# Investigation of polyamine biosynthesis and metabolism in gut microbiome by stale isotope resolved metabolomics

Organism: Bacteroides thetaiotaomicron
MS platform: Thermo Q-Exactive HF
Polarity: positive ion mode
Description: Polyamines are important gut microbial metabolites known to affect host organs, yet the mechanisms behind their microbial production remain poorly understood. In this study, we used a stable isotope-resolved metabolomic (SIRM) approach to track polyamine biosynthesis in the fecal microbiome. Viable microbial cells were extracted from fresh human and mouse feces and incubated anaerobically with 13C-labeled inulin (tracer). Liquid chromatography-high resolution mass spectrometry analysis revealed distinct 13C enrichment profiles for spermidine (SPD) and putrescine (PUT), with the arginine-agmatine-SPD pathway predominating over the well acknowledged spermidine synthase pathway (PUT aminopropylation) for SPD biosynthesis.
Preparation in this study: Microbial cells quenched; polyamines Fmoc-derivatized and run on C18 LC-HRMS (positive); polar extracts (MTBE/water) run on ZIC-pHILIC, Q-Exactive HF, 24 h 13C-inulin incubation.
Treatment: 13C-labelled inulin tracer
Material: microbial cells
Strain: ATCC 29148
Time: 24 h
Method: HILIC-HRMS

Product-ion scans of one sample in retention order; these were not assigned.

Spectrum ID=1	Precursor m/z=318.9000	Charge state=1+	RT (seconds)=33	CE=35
m/z=128.9536, height=999
m/z=234.9178, height=91
m/z=274.9102, height=86
//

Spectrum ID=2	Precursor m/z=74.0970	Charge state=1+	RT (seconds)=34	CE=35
m/z=74.0971, height=999
m/z=56.0503, height=51
//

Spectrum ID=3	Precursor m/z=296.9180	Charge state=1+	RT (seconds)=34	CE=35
m/z=128.9536, height=999
m/z=234.9178, height=127
//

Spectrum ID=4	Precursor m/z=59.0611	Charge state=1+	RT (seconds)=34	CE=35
m/z=59.0611, height=999
m/z=58.0659, height=79
//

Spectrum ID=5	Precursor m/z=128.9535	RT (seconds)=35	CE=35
m/z=128.9537, height=999
m/z=62.9825, height=136
m/z=65.0559, height=7
m/z=80.0733, height=7
m/z=105.8666, height=6
m/z=65.0758, height=6
//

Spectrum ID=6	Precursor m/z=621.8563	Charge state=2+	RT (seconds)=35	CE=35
m/z=128.9537, height=999
m/z=698.7671, height=508
m/z=658.7745, height=385
m/z=413.8608, height=69
//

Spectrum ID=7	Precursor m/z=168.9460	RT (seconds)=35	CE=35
m/z=128.9536, height=999
//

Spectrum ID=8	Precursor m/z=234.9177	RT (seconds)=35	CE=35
m/z=128.9536, height=999
//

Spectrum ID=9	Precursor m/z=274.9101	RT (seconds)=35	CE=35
m/z=128.9536, height=999
m/z=234.9179, height=54
//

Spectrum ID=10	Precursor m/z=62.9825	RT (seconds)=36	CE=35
m/z=62.9825, height=999
m/z=59.6168, height=35
m/z=57.4843, height=28
m/z=57.5439, height=26
m/z=50.5410, height=25
m/z=52.7541, height=25
m/z=59.5980, height=24
m/z=53.1487, height=23
m/z=53.5065, height=23
m/z=59.5995, height=22
//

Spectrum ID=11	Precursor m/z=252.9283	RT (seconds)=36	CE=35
m/z=128.9537, height=999
//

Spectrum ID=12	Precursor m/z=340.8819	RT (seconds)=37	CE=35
m/z=128.9535, height=999
m/z=234.9177, height=115
//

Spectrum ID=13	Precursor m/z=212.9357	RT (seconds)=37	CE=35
m/z=128.9536, height=999
//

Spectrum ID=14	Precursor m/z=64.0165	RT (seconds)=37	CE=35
m/z=53.6894, height=999
m/z=61.4790, height=930
m/z=58.1215, height=787
//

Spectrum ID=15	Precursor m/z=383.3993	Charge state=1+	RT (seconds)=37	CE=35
m/z=128.9537, height=999
m/z=130.9580, height=321
m/z=342.8869, height=213
m/z=276.9150, height=100
m/z=274.9105, height=84
m/z=236.9221, height=76
m/z=234.9177, height=62
m/z=203.8533, height=55
m/z=304.8834, height=43
//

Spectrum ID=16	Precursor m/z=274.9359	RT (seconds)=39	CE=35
m/z=128.9536, height=999
m/z=234.9177, height=55
//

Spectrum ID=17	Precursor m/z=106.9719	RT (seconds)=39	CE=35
m/z=62.9825, height=999
m/z=58.0659, height=389
m/z=54.0815, height=225
m/z=56.0865, height=198
//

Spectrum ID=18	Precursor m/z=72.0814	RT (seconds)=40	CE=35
m/z=72.0815, height=999
m/z=55.0550, height=555
m/z=56.0503, height=312
m/z=57.0581, height=216
m/z=53.0394, height=32
//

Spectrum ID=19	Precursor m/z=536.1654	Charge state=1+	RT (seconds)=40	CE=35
m/z=299.0617, height=999
m/z=167.0555, height=388
m/z=149.0449, height=211
m/z=344.9763, height=196
m/z=415.0368, height=159
m/z=281.0507, height=138
m/z=91.0579, height=123
m/z=300.0617, height=120
m/z=359.0284, height=84
m/z=225.0431, height=80
//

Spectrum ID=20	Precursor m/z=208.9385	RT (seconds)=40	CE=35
m/z=128.9537, height=999
//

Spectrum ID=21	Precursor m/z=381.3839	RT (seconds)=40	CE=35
m/z=128.9536, height=999
m/z=340.8820, height=195
m/z=274.9102, height=150
m/z=234.9178, height=124
m/z=358.8925, height=41
//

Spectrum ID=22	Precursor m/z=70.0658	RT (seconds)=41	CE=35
m/z=70.0659, height=999
m/z=53.0395, height=132
m/z=65.1749, height=67
m/z=67.7048, height=66
m/z=65.1484, height=57
m/z=65.2762, height=55
m/z=51.9112, height=54
m/z=52.1219, height=53
m/z=62.7468, height=52
//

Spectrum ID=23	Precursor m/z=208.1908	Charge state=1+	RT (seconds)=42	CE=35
m/z=128.9537, height=999
//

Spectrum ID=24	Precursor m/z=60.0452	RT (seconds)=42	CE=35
m/z=60.0452, height=999
m/z=51.8551, height=36
m/z=50.7470, height=35
//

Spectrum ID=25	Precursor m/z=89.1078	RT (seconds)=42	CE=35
m/z=72.0815, height=999
m/z=70.0659, height=577
m/z=72.0451, height=343
m/z=55.0550, height=259
m/z=71.0692, height=152
//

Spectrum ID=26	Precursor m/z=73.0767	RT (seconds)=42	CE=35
m/z=56.0503, height=999
m/z=73.0767, height=563
m/z=55.0550, height=453
m/z=57.0581, height=165
//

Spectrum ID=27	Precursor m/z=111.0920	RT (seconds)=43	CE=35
m/z=111.0920, height=999
m/z=70.0658, height=148
//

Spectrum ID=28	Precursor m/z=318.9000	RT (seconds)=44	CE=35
m/z=128.9536, height=999
m/z=234.9178, height=92
m/z=274.9101, height=91
//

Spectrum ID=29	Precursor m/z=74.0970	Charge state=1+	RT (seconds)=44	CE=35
m/z=74.0971, height=999
m/z=56.0503, height=16
//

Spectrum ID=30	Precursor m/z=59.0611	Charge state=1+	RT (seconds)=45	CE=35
m/z=59.0612, height=999
m/z=50.0392, height=8
//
